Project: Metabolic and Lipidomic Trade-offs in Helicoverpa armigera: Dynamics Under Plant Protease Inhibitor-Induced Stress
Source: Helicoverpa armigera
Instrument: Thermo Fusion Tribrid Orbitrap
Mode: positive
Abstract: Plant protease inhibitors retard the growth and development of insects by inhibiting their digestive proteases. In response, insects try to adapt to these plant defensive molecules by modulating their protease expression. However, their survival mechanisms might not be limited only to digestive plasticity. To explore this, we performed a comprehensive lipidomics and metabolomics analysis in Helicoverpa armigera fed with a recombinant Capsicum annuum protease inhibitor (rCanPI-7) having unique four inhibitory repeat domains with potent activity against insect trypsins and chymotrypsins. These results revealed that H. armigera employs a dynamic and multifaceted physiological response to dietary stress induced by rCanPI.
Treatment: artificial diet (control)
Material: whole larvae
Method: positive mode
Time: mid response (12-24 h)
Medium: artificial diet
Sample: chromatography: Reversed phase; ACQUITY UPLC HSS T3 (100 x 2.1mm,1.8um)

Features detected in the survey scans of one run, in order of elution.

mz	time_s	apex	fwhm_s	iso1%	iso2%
659.4955	478	1.1e5	24	47	-
971.5563	478	7.9e4	15	60	-
569.4741	478	4.7e4	26	-	-
296.2280	478	4.4e4	26	-	-
368.4225	480	3.0e5	22	27	-
801.5685	480	8.8e4	20	-	-
732.5579	481	7.3e4	15	-	-
811.2591	481	6.0e4	35	-	-
952.6088	481	5.2e4	16	63	-
772.6098	481	4.4e4	11	-	-
633.4799	483	1.5e5	16	31	-
579.4953	483	1.1e5	15	44	-
593.3920	483	6.5e4	15	38	-
541.3490	483	6.2e4	13	-	-
316.3188	483	4.9e4	13	-	-
619.4884	483	4.4e4	11	-	-
770.5287	485	9.3e4	20	45	-
370.3654	485	6.3e4	13	-	-
354.3421	485	5.1e4	24	-	-
621.4801	487	4.5e4	21	-	-
380.3578	487	4.5e4	15	-	-
653.5056	489	6.0e4	11	44	-
442.3498	491	2.2e5	11	29	-
379.3545	492	1.7e5	22	-	-
476.3703	492	9.0e4	15	33	-
507.3624	492	8.5e4	17	37	-
502.4068	492	5.0e4	17	-	-
685.5110	496	2.1e5	19	-	-
568.4240	496	1.3e5	21	54	25
681.5263	498	5.1e4	9	-	-
679.5215	500	1.0e6	19	-	-
340.3550	500	3.2e5	13	20	-
464.1400	500	3.2e5	331	-	-
367.3545	500	3.2e5	15	37	-
1006.6556	500	2.6e5	19	65	-
969.4786	500	1.9e5	68	-	-
551.4213	500	1.8e5	15	57	-
484.4348	500	1.7e5	8	-	-
1011.6105	500	1.6e5	15	57	-
454.4950	500	1.4e5	13	34	-
461.4160	500	1.4e5	15	-	-
437.3209	500	1.4e5	13	24	-
645.4928	500	1.0e5	21	-	-
389.3364	500	9.2e4	11	-	-
492.8813	500	6.2e4	13	-	-
1027.5840	500	6.1e4	10	43	-
429.4021	500	6.1e4	22	-	-
634.8721	500	6.0e4	26	-	-
624.8435	500	6.0e4	28	-	-
556.8561	500	5.9e4	82	-	-
692.8304	500	5.8e4	8	-	-
401.2593	500	5.6e4	10	-	-
722.5888	500	5.3e4	23	-	-
412.4122	500	5.2e4	9	-	-
567.4158	500	5.1e4	9	-	-
448.1132	500	4.8e4	8	-	-
424.8940	500	4.8e4	56	-	-
732.5580	502	3.4e5	15	-	-
353.3389	502	2.4e5	13	-	-
446.1163	502	2.4e5	264	-	-
430.9107	502	2.3e5	28	-	-
333.2976	502	2.1e5	416	25	-
454.4586	502	2.0e5	15	22	-
621.4666	502	1.9e5	15	29	-
484.5027	502	1.6e5	17	-	-
481.3230	502	1.4e5	7	-	-
487.6472	502	1.2e5	15	-	-
687.4555	502	1.1e5	11	-	-
991.4602	502	1.1e5	30	-	-
498.8985	502	1.1e5	30	-	-
1197.9952	502	1.0e5	13	-	-
420.8821	502	1.0e5	50	-	-
362.9238	502	9.6e4	104	-	-
512.4121	502	9.0e4	32	-	-
1197.3270	502	8.5e4	13	-	-
790.5842	502	7.5e4	41	-	-
226.9500	502	7.3e4	95	-	-
582.5418	502	7.2e4	13	-	-
599.8775	502	7.0e4	6	-	-
546.8282	502	6.4e4	11	-	-
278.8912	502	6.2e4	19	-	-
428.3818	502	5.9e4	35	-	-
599.3765	502	5.7e4	24	-	-
621.3894	502	5.4e4	78	-	-
504.4100	502	5.3e4	11	-	-
629.4993	502	4.9e4	26	-	-
422.3005	502	4.8e4	26	-	-
283.1731	502	4.7e4	11	-	-
660.5134	502	4.6e4	26	-	-
702.8594	502	4.5e4	30	-	-
671.4818	504	9.1e5	34	44	-
484.4966	504	2.7e5	18	-	-
484.4376	504	1.9e5	15	-	-
423.2723	504	6.5e4	28	-	-
687.4763	504	5.1e4	17	-	-
484.4535	506	6.8e5	13	37	-
485.4382	506	1.6e5	19	-	-
948.5002	506	1.3e5	74	-	-
693.5373	506	1.1e5	15	40	-
694.5575	506	1.1e5	17	-	-
566.8852	506	8.9e4	34	-	-
689.4913	506	7.8e4	31	-	-
683.5193	506	7.6e4	13	-	-
313.3272	506	4.8e4	13	-	-
727.5191	508	1.1e6	7	50	-
637.4377	508	1.1e6	7	47	-
608.4848	508	7.4e5	11	31	-
613.4396	508	7.3e5	9	45	-
729.5357	508	6.5e5	7	48	12
593.4741	508	6.4e5	13	45	-
595.4902	508	4.9e5	9	32	-
701.5040	508	4.9e5	7	44	-
680.5248	508	4.3e5	19	-	-
638.5317	508	4.1e5	11	39	10
749.5005	508	4.0e5	7	52	-
820.5419	508	4.0e5	26	48	-
460.4123	508	3.1e5	15	-	-
840.5682	508	3.0e5	9	-	-
485.4512	508	3.0e5	17	-	-
818.5261	508	2.9e5	7	54	-
737.5137	508	2.7e5	7	-	-
631.4300	508	2.6e5	9	53	-
637.5115	508	2.4e5	9	40	-
751.5170	508	2.0e5	7	56	-
785.5847	508	1.9e5	13	-	-
804.5468	508	1.7e5	9	-	-
619.4269	508	1.7e5	7	-	-
606.4686	508	1.5e5	11	40	-
723.4859	508	1.5e5	7	54	-
543.3989	508	1.3e5	9	-	-
635.4819	508	1.2e5	9	-	-
611.4245	508	1.1e5	11	-	-
989.9137	508	1.1e5	7	79	-
733.5615	508	1.0e5	17	-	-
311.1831	508	1.0e5	22	-	-
660.4219	508	1.0e5	9	-	-
640.5478	508	1.0e5	9	-	-
520.3363	508	1.0e5	23	-	-
423.3011	508	9.2e4	9	-	-
631.4887	508	8.5e4	24	-	-
503.4058	508	8.2e4	9	-	-
563.4247	508	8.1e4	15	-	-
635.4226	508	8.0e4	11	-	-
631.4493	508	7.7e4	11	-	-
691.5075	508	7.4e4	15	-	-
1008.6622	508	6.6e4	17	-	-
616.5109	508	5.5e4	13	-	-
620.5207	508	5.3e4	15	-	-
521.4169	508	4.7e4	37	-	-
523.4321	508	4.6e4	13	-	-
763.5287	509	1.2e6	7	46	14
758.5738	509	1.1e6	11	55	17
703.5197	509	1.0e6	9	42	-
615.3644	509	8.4e5	13	47	14
820.6019	509	6.3e5	13	46	-
822.5583	509	5.8e5	7	46	-
745.5185	509	5.2e5	7	45	10
597.4455	509	5.0e5	11	51	-
785.5105	509	5.0e5	7	-	-
639.4542	509	4.9e5	7	41	-
937.5748	509	4.6e5	7	57	-
794.5864	509	4.1e5	7	48	-
725.5016	509	3.7e5	7	49	-
842.5840	509	3.3e5	7	42	-
740.5630	509	3.3e5	9	55	-
484.4431	509	2.8e5	15	29	-
812.5369	509	2.6e5	7	45	-
589.4402	509	2.5e5	11	34	-
647.4820	509	2.4e5	18	-	-
1098.8268	509	2.4e5	7	66	-
838.5527	509	2.2e5	11	62	-
700.4870	509	1.8e5	7	-	-
573.4474	509	1.8e5	13	24	-
758.5296	509	1.6e5	29	-	-
915.5932	509	1.5e5	7	36	-
633.4666	509	1.5e5	9	38	-
642.5268	509	1.5e5	15	58	-
315.2509	509	1.4e5	19	-	-
628.5111	509	1.3e5	28	44	-
834.5807	509	1.2e5	13	75	-
678.5625	509	1.2e5	9	-	-
741.5466	509	1.1e5	11	-	-
577.4411	509	1.1e5	13	-	-
970.4820	509	1.1e5	39	-	-
794.5265	509	1.0e5	18	55	-
313.2352	509	9.8e4	15	-	-
607.4513	509	9.7e4	7	-	-
545.4148	509	9.1e4	7	-	-
425.3748	509	8.6e4	19	-	-
603.4562	509	8.3e4	9	-	-
723.5363	509	7.5e4	15	-	-
462.3920	509	7.2e4	11	-	-
488.8688	509	7.0e4	54	-	-
661.5361	509	6.9e4	7	-	-
311.2196	509	6.6e4	39	-	-
572.4843	509	6.1e4	20	-	-
484.4162	509	5.9e4	15	-	-
607.4890	509	5.7e4	15	-	-
587.4245	509	5.7e4	11	-	-
638.4951	509	5.4e4	17	-	-
